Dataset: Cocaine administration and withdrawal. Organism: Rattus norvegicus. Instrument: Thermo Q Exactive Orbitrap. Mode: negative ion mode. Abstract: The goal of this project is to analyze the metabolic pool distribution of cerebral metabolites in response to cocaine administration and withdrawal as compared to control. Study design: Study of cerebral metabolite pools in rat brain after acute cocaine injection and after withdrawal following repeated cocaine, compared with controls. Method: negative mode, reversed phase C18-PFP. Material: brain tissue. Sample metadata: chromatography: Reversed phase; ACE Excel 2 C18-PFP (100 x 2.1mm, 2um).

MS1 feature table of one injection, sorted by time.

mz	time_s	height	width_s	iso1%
737.1	279	9.6e3	1	-
504.6	279	8.6e3	3	-
653.2	279	7.2e3	2	41
780.5	279	6.8e3	3	57
413.1	279	6.7e3	2	-
463.4	279	6.1e3	3	-
586.0	279	6.1e3	5	-
299.2	280	2.4e4	2	25
649.4	280	1.1e4	2	60
416.3	280	8.6e3	3	-
627.3	280	8.4e3	3	-
227.2	280	8.2e3	2	-
777.2	280	6.9e3	4	-
338.2	280	6.5e3	2	-
421.2	280	5.9e3	3	-
416.9	280	2.5e4	2	27
689.3	280	9.5e3	2	-
901.5	280	7.8e3	2	-
373.2	280	7.6e3	2	-
404.3	280	6.8e3	3	-
391.3	280	6.2e3	3	-
241.2	280	1.6e4	6	-
439.3	280	1.6e4	2	-
522.9	280	1.0e4	2	-
628.9	280	6.6e3	5	-
545.1	280	6.2e3	5	-
493.3	280	6.0e3	3	-
405.3	280	6.0e3	3	-
414.3	281	6.5e3	3	-
272.9	282	6.9e3	10	-
593.2	282	6.2e3	3	-
305.1	282	4.6e4	2	22
335.2	283	4.2e4	2	23
440.4	283	8.0e3	12	-
382.2	283	6.4e3	2	-
269.2	283	6.4e3	3	-
364.2	283	4.9e4	2	25
357.1	283	2.0e4	4	19
448.0	283	1.2e4	2	39
492.2	283	7.2e3	3	-
450.2	283	6.3e3	3	-
422.3	284	4.9e4	2	28
999.3	284	6.9e3	8	-
339.3	284	5.7e3	3	-
315.3	284	1.6e4	3	-
395.2	285	9.6e3	2	-
301.2	285	8.8e3	3	31
532.2	287	6.0e3	3	47
320.2	287	5.4e4	2	17
425.2	287	2.0e4	2	46
342.2	287	1.7e4	2	-
356.3	287	1.6e4	3	-
213.2	287	1.1e4	2	21
303.2	287	6.8e3	3	-
531.5	287	6.8e3	4	-
334.8	287	6.6e3	6	-
281.2	287	1.0e4	2	-
359.3	288	2.8e4	2	31
227.2	288	1.7e4	2	25
502.3	288	1.4e4	2	-
374.3	289	3.4e4	2	38
348.1	289	1.4e4	2	-
350.1	289	8.0e3	2	-
355.2	289	7.9e3	4	-
372.3	289	5.9e3	2	-
505.9	289	2.0e4	2	34
527.5	289	1.1e4	4	20
471.3	289	6.4e3	2	-
294.2	289	6.0e3	5	-
428.2	290	3.4e4	2	33
317.2	290	2.0e4	2	27
402.3	290	1.7e4	4	-
534.1	290	1.5e4	2	52
512.0	290	1.0e4	3	-
879.3	290	6.7e3	3	-
513.0	290	6.5e3	3	-
209.1	290	6.0e3	3	-
835.4	290	5.7e3	2	59
343.3	290	1.0e4	3	-
260.1	290	7.2e3	3	-
859.5	290	6.6e3	2	-
832.6	290	6.3e3	4	-
500.2	290	5.8e3	3	-
238.2	290	5.8e3	2	-
345.5	291	3.1e4	2	-
344.5	291	2.0e4	2	-
340.3	291	7.2e3	6	-
999.8	291	4.8e4	2	-
857.2	291	3.0e4	2	-
452.3	291	7.8e3	2	-
156.2	292	3.6e4	2	-
335.2	292	3.2e4	2	17
453.3	292	1.3e4	2	35
419.2	292	9.4e3	2	-
285.3	292	8.6e3	2	-
876.7	292	7.3e3	5	61
405.4	292	7.1e3	2	-
441.2	292	7.1e3	3	-
213.2	292	2.8e4	2	-
337.3	292	2.0e4	2	31
693.5	292	1.8e4	2	40
243.3	292	1.1e4	3	27
325.2	292	9.7e3	2	-
762.3	292	9.2e3	3	-
455.4	293	3.7e4	2	36
287.3	293	2.8e4	2	27
477.4	293	1.0e4	2	-
431.3	293	7.5e3	8	-
180.2	293	6.2e3	2	-
397.3	293	4.9e4	2	33
394.3	293	2.5e4	2	35
837.7	293	1.0e4	2	-
698.4	293	7.0e3	3	-
481.3	293	6.6e3	3	-
348.2	293	6.3e3	3	-
229.1	294	1.8e4	3	-
298.3	294	1.5e4	3	-
357.3	294	1.4e4	2	-
396.6	294	1.1e4	2	-
250.2	294	8.3e3	3	-
329.2	294	7.7e3	2	-
480.6	294	6.6e3	4	-
381.2	294	3.5e4	2	39
380.2	294	3.2e4	2	-
223.0	294	1.1e4	2	-
236.1	294	1.0e4	1	-
303.1	294	8.9e3	3	-
484.6	294	7.6e3	3	-
521.3	294	6.4e3	4	36
997.4	294	6.2e3	2	-
215.1	295	5.2e4	2	-
242.2	295	4.8e4	3	-
257.3	295	1.5e4	2	10
379.1	295	1.1e4	3	-
536.6	295	7.4e3	3	-
307.2	295	7.3e3	2	-
882.3	295	6.4e3	3	-
949.1	295	5.9e3	4	-
243.2	295	1.8e4	2	-
433.4	295	1.4e4	2	38
260.1	295	1.2e4	3	-
390.2	295	8.5e3	3	-
911.1	295	7.9e3	4	-
535.4	296	1.2e4	3	-
183.1	296	1.1e4	2	-
904.4	296	8.8e3	3	-
474.3	296	7.4e3	4	-
848.4	296	6.2e3	3	-
171.1	296	4.5e4	2	15
297.2	296	1.6e4	2	-
227.1	296	1.3e4	2	-
565.3	296	7.8e3	1	53
376.2	296	3.7e4	2	30
315.3	296	2.0e4	2	-
250.2	297	2.6e4	1	-
335.2	297	2.2e4	2	-
167.0	297	1.3e4	5	-
265.2	297	1.2e4	9	-
327.2	297	1.1e4	3	-
253.2	297	1.1e4	3	-
319.3	298	2.6e4	2	21
457.3	298	7.2e3	6	-
311.3	298	2.5e4	5	32
399.2	298	2.1e4	2	-
339.4	298	1.9e4	2	31
309.3	298	1.2e4	5	-
990.6	298	1.1e4	3	-
389.3	298	8.6e3	2	-
207.1	298	7.5e3	4	-
412.9	299	4.5e4	1	21
449.2	299	3.0e4	2	41
380.0	299	1.5e4	2	-
400.3	299	1.3e4	3	-
382.1	299	1.1e4	3	-
369.1	299	9.8e3	2	-
454.3	299	6.7e3	7	-
497.2	299	4.0e4	3	36
536.4	299	3.1e4	1	30
475.5	299	1.7e4	2	31
325.3	299	1.5e4	4	-
602.2	299	1.4e4	2	50
277.2	299	1.4e4	2	-
111.3	299	8.1e3	2	-
249.1	299	6.7e3	2	-
579.4	299	5.9e3	3	-
195.1	300	2.7e4	2	-
519.2	300	2.2e4	2	39
248.2	300	1.9e4	3	-
344.2	300	1.1e4	5	-
583.5	300	7.1e3	3	36
488.3	300	6.5e3	5	-
643.4	300	6.0e3	4	-
620.2	300	5.8e3	6	-
464.4	300	3.6e4	2	38
343.3	300	2.6e4	2	-
596.5	300	9.8e3	5	-
486.4	300	9.1e3	1	-
954.7	300	8.0e3	4	-
287.3	300	7.1e3	2	-
552.3	300	6.4e3	5	-
